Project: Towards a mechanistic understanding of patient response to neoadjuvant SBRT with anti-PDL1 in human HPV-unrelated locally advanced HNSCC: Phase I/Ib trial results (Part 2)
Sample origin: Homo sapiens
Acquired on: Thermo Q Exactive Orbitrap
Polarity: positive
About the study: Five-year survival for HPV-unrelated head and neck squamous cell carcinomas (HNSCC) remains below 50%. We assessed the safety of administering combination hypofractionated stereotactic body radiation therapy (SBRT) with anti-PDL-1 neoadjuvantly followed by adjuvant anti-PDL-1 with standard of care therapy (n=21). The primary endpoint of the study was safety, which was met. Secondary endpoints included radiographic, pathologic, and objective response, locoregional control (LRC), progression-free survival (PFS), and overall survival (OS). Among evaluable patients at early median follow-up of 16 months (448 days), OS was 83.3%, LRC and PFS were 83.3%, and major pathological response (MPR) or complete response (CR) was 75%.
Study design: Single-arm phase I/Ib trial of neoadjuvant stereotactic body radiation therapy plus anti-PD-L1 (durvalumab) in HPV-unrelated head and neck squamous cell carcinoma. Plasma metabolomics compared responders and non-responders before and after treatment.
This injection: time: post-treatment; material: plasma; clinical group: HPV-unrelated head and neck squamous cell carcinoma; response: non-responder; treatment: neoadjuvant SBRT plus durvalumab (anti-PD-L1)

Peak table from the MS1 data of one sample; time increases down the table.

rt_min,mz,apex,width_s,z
1.71,828.255,1.2e5,1,-
1.72,195.122,2.7e5,2,-
1.72,191.978,1.8e5,2,-
1.72,147.977,1.2e5,1,-
1.72,192.138,1.1e5,2,-
1.72,165.112,1.1e5,2,-
1.72,721.695,9.4e4,1,-
1.72,79.498,9.0e4,5,-
1.72,100.112,6.4e4,3,-
1.72,169.122,5.9e4,61,-
1.72,334.911,3.3e4,4,-
1.72,189.980,4.3e5,2,-
1.72,141.994,4.0e5,5,-
1.72,150.128,3.7e5,2,-
1.72,171.149,3.4e5,69,-
1.72,117.091,3.1e5,2,-
1.72,128.951,3.1e5,10,-
1.72,167.013,2.4e5,7,-
1.72,140.996,2.3e5,13,-
1.72,126.091,1.7e5,2,-
1.72,178.991,1.5e5,6,-
1.72,150.996,1.4e5,4,-
1.72,148.953,1.4e5,2,-
1.72,69.045,1.1e5,5,-
1.72,621.567,8.5e4,1,-
1.72,141.989,8.3e4,5,-
1.72,142.984,6.5e4,3,-
1.72,196.993,6.4e4,2,-
1.72,349.017,6.3e4,6,-
1.72,168.998,6.1e4,5,-
1.73,170.060,4.2e5,1,-
1.73,195.993,4.1e5,6,-
1.73,130.065,4.0e5,1,-
1.73,95.085,3.9e5,2,-
1.73,201.008,3.0e5,5,-
1.73,152.128,3.0e5,2,-
1.73,157.083,2.9e5,2,-
1.73,136.112,2.4e5,2,-
1.73,91.054,2.3e5,2,-
1.73,143.073,2.2e5,1,-
1.73,206.094,1.6e5,1,-
1.73,109.101,1.4e5,2,-
1.73,180.159,1.4e5,2,-
1.73,81.070,8.3e4,3,-
1.73,391.284,7.2e4,60,-
1.73,166.991,6.9e4,4,-
1.73,354.284,5.0e4,17,-
1.73,87.044,4.8e4,5,-
1.73,167.070,4.6e4,2,-
1.73,156.981,4.6e4,4,-
1.73,127.967,4.5e4,6,-
1.73,133.930,3.7e4,5,-
1.74,300.201,4.2e5,1,-
1.74,242.010,3.9e5,2,-
1.74,174.957,3.9e5,5,-
1.74,195.113,3.7e5,1,-
1.74,215.016,3.1e5,7,-
1.74,283.174,3.0e5,1,-
1.74,137.987,3.0e5,6,-
1.74,169.047,2.7e5,2,-
1.74,346.009,2.6e5,9,-
1.74,295.128,2.5e5,1,-
1.74,107.070,2.1e5,66,-
1.74,660.006,1.9e5,1,-
1.74,89.060,1.8e5,8,-
1.74,177.951,1.8e5,3,-
1.74,111.984,1.8e5,7,-
1.74,182.069,1.6e5,1,-
1.74,794.841,1.6e5,2,-
1.74,181.988,1.5e5,5,-
1.74,231.120,1.5e5,1,-
1.74,151.035,1.2e5,9,-
1.74,165.031,1.0e5,54,-
1.74,119.090,9.2e4,8,-
1.74,160.984,9.1e4,4,-
1.74,125.972,9.0e4,5,-
1.74,259.013,8.9e4,1,-
1.74,301.140,8.7e4,2,-
1.74,149.988,7.1e4,3,-
1.74,98.060,6.6e4,7,-
1.74,142.123,6.1e4,4,-
1.74,130.522,5.4e4,2,-
1.74,133.101,5.0e4,4,-
1.74,100.076,4.4e5,25,-
1.74,111.044,3.8e5,2,-
1.74,102.034,3.8e5,8,-
1.74,286.035,3.4e5,2,-
1.74,172.956,2.3e5,3,-
1.74,117.959,2.2e5,51,-
1.74,287.033,1.9e5,2,-
1.74,218.978,1.9e5,3,-
1.74,242.034,1.9e5,4,-
1.74,217.107,1.9e5,13,-
1.74,98.014,1.5e5,5,-
1.74,153.091,1.4e5,4,-
1.74,283.014,1.3e5,2,-
1.74,510.862,1.0e5,2,-
1.74,114.016,1.0e5,2,-
1.74,151.075,9.2e4,3,-
1.74,324.217,9.2e4,2,-
1.74,188.978,8.4e4,8,-
1.74,135.080,7.4e4,2,-
1.74,150.027,7.0e4,29,-
1.74,97.514,5.7e4,1,-
1.74,142.987,5.1e4,6,-
1.74,73.065,5.0e4,8,-
1.74,148.060,3.7e4,7,-
1.75,227.175,2.4e5,1,-
1.75,179.128,2.2e5,1,-
1.75,217.979,1.6e5,3,-
1.75,176.953,1.5e5,3,-
1.75,123.040,1.3e5,5,-
1.75,138.995,1.3e5,3,-
1.75,199.096,1.2e5,1,-
1.75,115.075,1.2e5,3,-
1.75,167.107,1.2e5,5,-
1.75,152.995,1.1e5,5,-
1.75,98.961,1.0e5,9,-
1.75,139.018,1.0e5,3,-
1.75,213.983,9.9e4,3,-
1.75,143.107,9.2e4,2,-
1.75,228.007,8.8e4,6,-
1.75,289.980,8.5e4,6,-
1.75,112.967,7.6e4,5,-
1.75,155.994,7.5e4,5,-
1.75,174.112,6.8e4,2,-
1.75,178.949,6.2e4,4,-
1.75,165.091,6.1e4,3,-
1.75,349.007,5.9e4,5,-
1.75,174.953,5.2e4,4,-
1.75,331.006,4.9e4,4,-
1.75,157.122,4.3e4,2,-
1.75,432.279,3.2e5,1,-
1.75,645.818,2.8e5,1,-
1.75,215.983,2.4e5,3,-
1.75,172.976,1.3e5,9,-
1.75,190.050,9.6e4,3,-
1.75,124.956,9.5e4,3,-
1.75,99.080,6.8e4,2,-
1.76,112.519,1.9e5,5,-
1.76,213.112,9.4e4,3,-
1.76,182.022,8.5e4,3,-
1.76,112.518,6.4e4,3,-
1.76,737.619,4.3e5,2,-
1.76,737.507,4.1e5,1,-
1.76,241.203,3.0e5,1,-
1.77,737.730,3.7e5,1,-
1.77,287.100,3.3e5,1,-
1.77,663.958,3.2e5,2,-
1.77,585.270,2.9e5,1,-
1.77,260.185,2.7e5,2,-
1.77,197.128,2.4e5,2,-
1.77,130.050,1.8e5,1,-
1.77,123.080,2.6e5,3,-
1.77,850.018,1.9e5,3,-
1.78,300.029,4.0e5,2,-
1.78,372.259,3.7e5,1,-
1.78,299.045,2.5e5,2,-
1.78,780.876,1.8e5,3,-
1.78,826.840,3.7e5,2,-
1.78,376.096,3.6e5,1,-
1.78,141.091,3.1e5,2,-
1.78,269.138,2.9e5,1,-
1.78,171.138,2.7e5,2,-
1.78,211.115,2.6e5,2,-
1.78,416.285,2.6e5,1,-
1.78,243.063,2.5e5,2,-
1.78,572.765,2.2e5,3,-
1.78,85.078,2.0e5,7,-
1.79,826.902,2.4e5,2,-
1.79,185.165,2.1e5,2,-
1.80,281.195,4.0e5,2,-
1.80,167.070,3.9e5,2,-
1.80,237.169,2.8e5,2,-
1.80,966.444,1.8e5,3,-
1.80,117.959,1.3e5,3,-
1.80,191.106,1.2e5,1,-
1.80,201.008,9.3e4,2,-
1.80,94.045,3.1e5,4,-
1.80,257.167,2.6e5,2,-
1.80,207.063,2.2e5,2,-
1.80,183.020,2.1e5,7,-
1.80,363.143,2.1e5,1,-
1.80,395.133,1.8e5,1,-
1.81,430.300,3.5e5,2,-
1.81,474.326,2.2e5,2,-
1.81,151.099,1.9e5,1,-
1.81,100.511,1.7e5,11,-
1.81,204.123,1.3e5,1,-
1.81,126.972,1.3e5,3,-
1.81,180.035,1.2e5,1,-
1.81,124.956,1.1e5,4,-
1.81,123.040,1.0e5,3,-
1.81,201.112,4.5e5,1,-
1.81,155.118,4.3e5,2,-
1.81,207.101,3.2e5,2,-
1.81,241.104,2.7e5,1,-
1.81,332.242,2.3e5,1,-
1.81,161.096,1.9e5,1,-
1.81,279.083,1.9e5,1,-
